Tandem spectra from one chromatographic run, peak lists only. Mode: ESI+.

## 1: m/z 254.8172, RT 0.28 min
196.8743 14
164.9335 6
158.9200 8
156.0776 8
141.0674 11
138.0531 10
125.0001 7
124.0385 15
123.0561 19
111.0755 8
110.0719 100
93.0469 10
84.0823 10
83.0618 12

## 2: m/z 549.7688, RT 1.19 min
549.7693 56
548.2366 9
472.7321 15
424.2074 15
398.2036 12
252.1362 21
245.1347 8
244.1293 39
156.0846 11
155.0814 100
147.0755 14
128.0896 9
127.0861 87
70.0662 11

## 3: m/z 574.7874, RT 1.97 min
572.2501 10
528.7278 15
498.2528 20
497.7521 35
412.1826 10
372.2236 10
252.1332 13
244.1290 48
226.1178 31
155.0819 97
147.0767 18
129.1019 15
127.0864 100
70.0651 16

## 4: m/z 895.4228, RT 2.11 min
895.4251 100
878.4083 3
741.3503 6
653.3076 6
652.3026 22
635.2828 6
634.2910 6
565.2714 10
548.2479 4
380.1949 6
331.1616 4
244.1293 9
155.0819 5
127.0860 4

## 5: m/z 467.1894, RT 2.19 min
467.1891 23
459.1772 14
458.6759 23
444.6772 19
403.1599 20
332.1330 13
310.1750 45
288.1151 30
252.1345 22
213.1228 55
156.0851 13
155.0815 100
127.0861 75
70.0657 16

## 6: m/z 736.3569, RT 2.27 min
736.3571 100
728.3467 10
727.8452 14
663.8254 10
663.3226 13
607.8075 9
599.7941 8
599.2944 10
585.2964 11
258.1086 10
257.1232 12
214.1286 11
197.1025 13
110.0709 17

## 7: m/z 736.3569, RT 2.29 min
736.3561 100
728.3455 9
727.8454 12
663.8226 10
663.3242 13
607.8086 10
599.2948 13
585.2952 11
496.2612 9
258.1062 9
257.1233 13
214.1280 13
197.1021 15
110.0708 20

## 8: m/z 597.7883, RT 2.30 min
597.7852 10
520.7495 12
398.1654 10
252.1331 14
244.1283 10
226.1175 10
203.1015 16
156.0838 10
155.0805 100
129.1013 8
128.0882 8
127.0862 100
116.0693 14
70.0654 13

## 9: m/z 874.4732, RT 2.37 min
874.4714 100
721.4019 6
720.3990 15
632.3560 4
631.3522 12
623.3474 9
478.2801 4
477.2787 18
380.2270 13
349.1849 8
283.1746 3
252.1329 11
155.0807 13
127.0856 3

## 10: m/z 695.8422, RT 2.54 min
695.8414 8
574.2832 4
553.2822 8
496.2597 6
331.1596 20
271.1505 12
245.1309 13
244.1283 100
227.1036 5
185.0916 5
157.0968 4
147.0757 20
130.0495 5
70.0653 4

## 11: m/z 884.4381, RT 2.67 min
884.4376 74
763.3758 8
762.8748 9
467.2596 9
380.2268 11
283.1751 9
245.1314 13
244.1283 100
204.0862 7
185.0916 18
157.0965 22
147.0760 13
138.0539 7
126.0542 7

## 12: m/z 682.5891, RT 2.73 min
380.2190 52
283.1693 41
283.1335 27
244.1235 100
226.1133 38
186.1190 21
185.0878 28
157.0932 77
155.0777 61
147.0731 26
129.0993 50
127.0835 50
126.0518 21
70.0639 40

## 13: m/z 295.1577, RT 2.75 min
137.0755 8
136.0724 100
119.0462 20
91.0524 18

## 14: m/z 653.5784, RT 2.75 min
380.2188 45
283.1701 39
283.1333 42
252.1290 32
244.1225 27
226.1131 65
195.1079 37
186.1194 21
167.1137 22
155.0779 100
129.0988 58
127.0837 93
126.0517 51
70.0638 54

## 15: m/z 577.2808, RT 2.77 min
500.7492 17
500.2478 26
451.7239 14
403.7010 12
403.2007 24
354.6767 10
349.1703 11
252.1227 25
213.1134 10
195.1037 12
155.0742 100
127.0808 69
126.0492 15
70.0621 15

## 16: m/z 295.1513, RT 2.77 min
137.0712 7
136.0692 100
119.0424 22
118.0608 4
110.0662 8
92.0534 4
91.0502 19
84.0755 5

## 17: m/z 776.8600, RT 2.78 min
776.8588 70
623.3204 35
598.7965 36
380.2104 50
283.1638 35
283.1273 37
246.1072 34
244.1180 100
226.1082 57
155.0742 94
129.0958 40
127.0806 62
126.0494 33
70.0622 34

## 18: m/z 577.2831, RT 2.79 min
500.7514 15
500.2496 24
451.7257 12
403.2013 23
354.6771 12
349.1715 12
252.1230 24
226.1082 12
213.1141 14
195.1041 16
155.0746 100
127.0809 71
126.0497 17
70.0622 21

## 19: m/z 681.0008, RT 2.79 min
629.3101 14
380.2110 29
283.1643 20
252.1233 27
244.1184 24
226.1091 17
195.1042 24
167.1109 16
155.0746 100
129.0966 17
127.0809 70
126.0496 32
98.0561 14
70.0623 25

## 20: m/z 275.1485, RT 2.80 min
259.1447 13
223.0983 20
214.1197 10
197.0943 60
155.0742 17
152.0750 11
140.0753 32
121.0791 10
120.0755 100
115.0821 27
112.0819 18
110.0657 10
95.0568 14
86.0929 47

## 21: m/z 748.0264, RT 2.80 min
639.2924 17
380.2116 33
341.1671 27
283.1635 18
283.1277 29
252.1231 26
244.1180 22
226.1087 38
195.1042 28
155.0747 100
129.0966 33
127.0810 74
126.0495 30
70.0624 31

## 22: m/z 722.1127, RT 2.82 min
639.3015 21
477.2667 27
380.2166 53
283.1676 31
283.1317 31
252.1254 33
244.1218 82
226.1121 44
195.1067 29
155.0767 100
129.0981 40
127.0826 72
126.0508 34
70.0632 33

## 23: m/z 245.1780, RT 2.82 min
232.1327 100
215.1074 19
197.0971 43
175.1134 20
166.0813 14
158.0872 29
140.0775 33
120.0771 61
116.0670 18
115.0829 32
112.0832 32
95.0573 19
86.0939 38
70.0634 23

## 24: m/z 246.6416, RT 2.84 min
232.1326 100
215.1066 21
197.0961 37
175.1129 23
173.0864 24
158.0860 35
140.0774 38
120.0768 71
116.0669 18
115.0829 37
112.0833 47
95.0578 26
86.0940 67
70.0628 23

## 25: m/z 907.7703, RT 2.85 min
907.7697 100
817.4278 19
720.3787 21
623.3289 22
599.3055 16
598.8032 24
457.7427 20
380.2160 34
283.1674 19
283.1313 16
244.1209 76
226.1112 22
185.0857 18
157.0919 30

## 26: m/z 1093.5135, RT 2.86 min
1093.5143 100
804.8671 6
804.3666 7
756.3387 11
755.8381 16
727.3322 9
663.3068 7
607.7853 7
380.2151 11
283.1304 7
244.1212 30
204.0793 8
155.0768 9
126.0506 6

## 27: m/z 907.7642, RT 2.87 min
907.7628 100
762.8474 17
720.3730 19
623.3236 22
598.7988 21
477.2602 20
380.2129 48
283.1639 25
283.1288 28
244.1189 64
226.1089 32
185.0844 24
157.0906 41
155.0748 28

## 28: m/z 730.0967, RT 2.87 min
380.2122 19
331.1468 14
283.1642 11
283.1285 10
252.1235 19
245.1214 12
244.1189 100
226.1089 15
195.1040 16
155.0749 58
147.0704 23
127.0812 38
126.0495 16
70.0625 19

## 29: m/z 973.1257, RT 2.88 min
973.1254 46
922.1052 14
921.7697 21
921.4368 15
380.2128 19
349.1719 21
331.1470 13
252.1243 45
244.1190 56
195.1041 14
155.0750 100
127.0812 51
126.0497 15
70.0628 14

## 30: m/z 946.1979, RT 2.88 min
946.1977 63
762.8483 39
752.3625 37
477.2598 39
380.2125 90
283.1636 40
283.1286 77
244.1189 82
226.1094 88
185.0844 49
157.0905 77
155.0750 100
127.0814 60
126.0496 47

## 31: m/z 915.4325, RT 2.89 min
915.4323 48
912.7632 40
912.5955 38
380.2124 83
283.1642 41
283.1285 78
244.1183 43
226.1092 100
185.0837 40
157.0904 67
155.0750 73
129.0970 43
127.0814 42
70.0624 37

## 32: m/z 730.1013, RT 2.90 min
380.2146 36
283.1661 24
283.1315 29
252.1258 27
244.1209 100
226.1107 41
195.1064 28
157.0921 32
155.0763 74
147.0715 26
129.0977 22
127.0823 53
126.0508 28
70.0633 39

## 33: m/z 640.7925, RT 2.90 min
380.2142 34
380.1835 22
283.1666 25
283.1309 52
266.1058 38
226.1113 53
203.0956 100
195.1069 23
157.0917 32
155.0758 41
129.0979 35
127.0825 28
101.0677 20
70.0632 50

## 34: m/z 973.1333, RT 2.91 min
973.1332 41
969.7980 55
969.6295 63
969.4628 48
969.2968 33
380.2170 61
283.1310 48
252.1262 47
244.1210 45
226.1113 60
195.1065 33
157.0918 43
155.0762 100
127.0823 60

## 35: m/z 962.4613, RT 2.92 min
962.4573 37
477.2639 32
380.2157 73
283.1670 30
283.1309 61
252.1256 42
244.1209 46
226.1111 80
195.1066 43
157.0914 43
155.0761 100
127.0826 54
126.0510 36
70.0634 33

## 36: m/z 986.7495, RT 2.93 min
986.7474 72
477.2745 37
380.2255 67
283.1738 30
283.1375 54
252.1321 37
244.1268 100
226.1167 59
195.1097 29
155.0802 88
129.1006 23
127.0852 52
126.0538 25
70.0650 33

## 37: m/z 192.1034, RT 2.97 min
192.1037 100
181.0752 13
174.0943 4
164.0696 3
150.0926 52
149.0850 9
135.0463 3
134.0618 27
132.0829 4
122.0613 6
109.0847 4
108.0820 19
107.0733 7
106.0663 4

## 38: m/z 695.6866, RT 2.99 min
354.1902 32
341.1953 21
337.1632 19
297.1671 19
283.1509 28
244.1393 23
226.1274 100
198.1309 26
169.1035 27
157.1033 31
155.0874 27
141.1077 32
115.0907 27
70.0682 41

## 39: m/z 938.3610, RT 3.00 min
885.8370 33
885.4996 53
885.1646 67
884.8325 60
786.7809 48
786.4469 55
786.1120 47
380.2419 37
354.1905 38
283.1503 46
226.1267 100
155.0873 73
127.0913 44
70.0683 37

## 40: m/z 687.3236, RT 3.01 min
687.3222 9
411.1673 23
279.1085 26
278.1683 9
277.1654 47
251.1122 16
250.1724 13
249.1695 81
248.0973 25
226.1270 20
137.0837 10
136.0808 100
133.0659 16
70.0680 10

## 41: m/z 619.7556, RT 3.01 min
354.1906 28
341.1976 22
337.1638 21
283.1513 34
226.1273 100
198.1312 27
195.1207 19
169.1039 43
155.0875 22
141.1078 49
115.0911 36
101.0750 25
84.0478 25
70.0683 50

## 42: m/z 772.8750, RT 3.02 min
380.2412 21
354.1913 27
341.1946 34
297.1667 24
283.1505 27
244.1387 36
226.1277 100
198.1313 28
185.0993 30
157.1029 54
155.0876 28
129.1071 24
115.0912 24
70.0683 39

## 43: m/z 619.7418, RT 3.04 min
540.0134 38
354.1815 21
337.1565 22
323.1762 24
283.1441 34
243.1483 22
226.1219 100
198.1266 24
169.0998 39
155.0835 25
141.1041 46
115.0882 39
84.0456 23
70.0667 58

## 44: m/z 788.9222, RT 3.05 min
610.6734 24
610.3422 22
451.2707 34
354.1822 31
297.1600 30
283.1442 20
252.1386 26
244.1331 36
226.1217 100
198.1264 18
155.0838 56
127.0883 34
115.0882 23
70.0662 21

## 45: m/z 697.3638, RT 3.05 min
694.3267 24
354.1830 32
341.1886 21
283.1445 24
244.1338 20
226.1218 100
198.1262 20
195.1154 18
169.0995 31
155.0840 26
141.1042 27
127.0889 18
115.0884 33
70.0666 43

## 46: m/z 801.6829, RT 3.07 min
656.6937 33
656.3592 63
656.0250 61
514.2575 35
451.2717 42
354.1811 43
252.1377 37
226.1221 95
183.1515 31
155.0838 100
127.0881 68
126.0566 31
115.0877 28
70.0669 44

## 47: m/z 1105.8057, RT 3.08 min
1088.5800 68
1088.0807 98
1087.5780 100
1072.8911 34
1072.5609 34
940.0032 54
939.4996 64
922.4129 35
843.7798 37
843.4460 51
843.1124 37
354.1817 56
226.1224 65
155.0836 32

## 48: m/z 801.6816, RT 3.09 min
656.6925 37
656.3601 76
656.0239 65
514.2554 38
451.2714 51
354.1821 40
252.1372 37
244.1328 34
226.1211 96
195.1154 38
155.0834 100
127.0880 66
126.0568 47
70.0659 41

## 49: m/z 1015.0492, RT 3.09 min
1015.0478 100
940.0024 14
939.4974 15
938.0088 15
937.5083 13
791.4517 20
548.3245 20
451.2715 11
354.1822 16
252.1365 12
244.1333 21
226.1210 20
155.0836 36
127.0881 20

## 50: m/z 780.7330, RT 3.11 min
495.2620 32
451.2357 49
354.1817 26
340.2025 18
297.1596 25
283.1432 29
270.1483 26
252.1378 19
226.1220 86
213.1261 100
155.0836 60
127.0885 25
115.0883 21
70.0667 23

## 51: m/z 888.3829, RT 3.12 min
888.3828 25
641.2985 15
524.2411 9
479.2375 11
478.2347 38
411.1558 18
366.1522 19
365.1497 100
279.1011 8
277.1580 12
249.1627 10
248.0910 12
202.0847 58
136.0774 19

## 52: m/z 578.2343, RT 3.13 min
480.7565 63
480.2544 100
472.2432 26
471.7453 28
443.2440 33
442.7440 62
435.2760 43
288.2072 23
268.0977 23
240.0993 22
226.1208 30
175.1215 48
129.1039 30
70.0664 29

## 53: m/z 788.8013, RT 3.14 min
788.8005 29
740.3127 26
739.8109 32
661.3212 56
549.2399 27
548.2370 100
433.2091 43
304.1645 40
230.0795 23
226.1207 31
213.1255 33
175.1206 30
173.0578 29
155.0833 38

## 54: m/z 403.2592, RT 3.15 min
227.1776 3
203.1423 15
201.1259 20
199.1817 6
174.1326 10
173.1298 100
145.0993 4
136.0759 9
129.1039 5
120.0817 4
110.0729 8
87.0552 4
86.0978 53
84.0812 4

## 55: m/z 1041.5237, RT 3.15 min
946.4911 24
945.4876 41
747.3834 19
496.2646 14
495.2604 63
451.2348 44
354.1811 43
297.1584 25
283.1429 24
270.1477 34
226.1210 53
214.1283 15
213.1256 100
155.0832 22

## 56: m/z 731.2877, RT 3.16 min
682.7943 33
682.3008 60
662.3256 28
661.3206 67
548.2374 100
433.2087 43
428.1486 34
304.1653 47
244.1319 33
226.1208 61
213.1252 50
175.1214 49
127.0881 33
70.0662 31

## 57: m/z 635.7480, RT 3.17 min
587.2595 40
586.7576 55
563.3721 22
538.7723 23
538.2701 65
537.7689 100
494.2534 32
445.7444 18
435.2763 46
288.2063 21
268.0953 17
254.0805 19
175.1210 41
129.1039 17

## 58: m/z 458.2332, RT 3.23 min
295.1681 4
250.1655 4
249.1622 23
182.0828 5
165.0564 4
137.0803 9
136.0770 100
119.0506 4
86.0977 11

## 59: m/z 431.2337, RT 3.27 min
389.2214 12
292.1698 11
267.1366 12
237.1256 23
215.1406 22
195.1156 13
192.1042 55
187.1462 46
181.1172 9
166.0885 28
137.0805 9
136.0769 100
120.0821 13
110.0726 9

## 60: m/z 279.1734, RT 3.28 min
166.0880 6
121.0860 9
120.0820 100
110.0729 4
103.0552 13
86.0976 13

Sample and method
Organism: Homo sapiens
Acquired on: maXis
This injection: time: time point 3; extract: methanol; material: saliva
Dataset: SEED - Saliva Metabolomics
Tags: SEED, Saliva
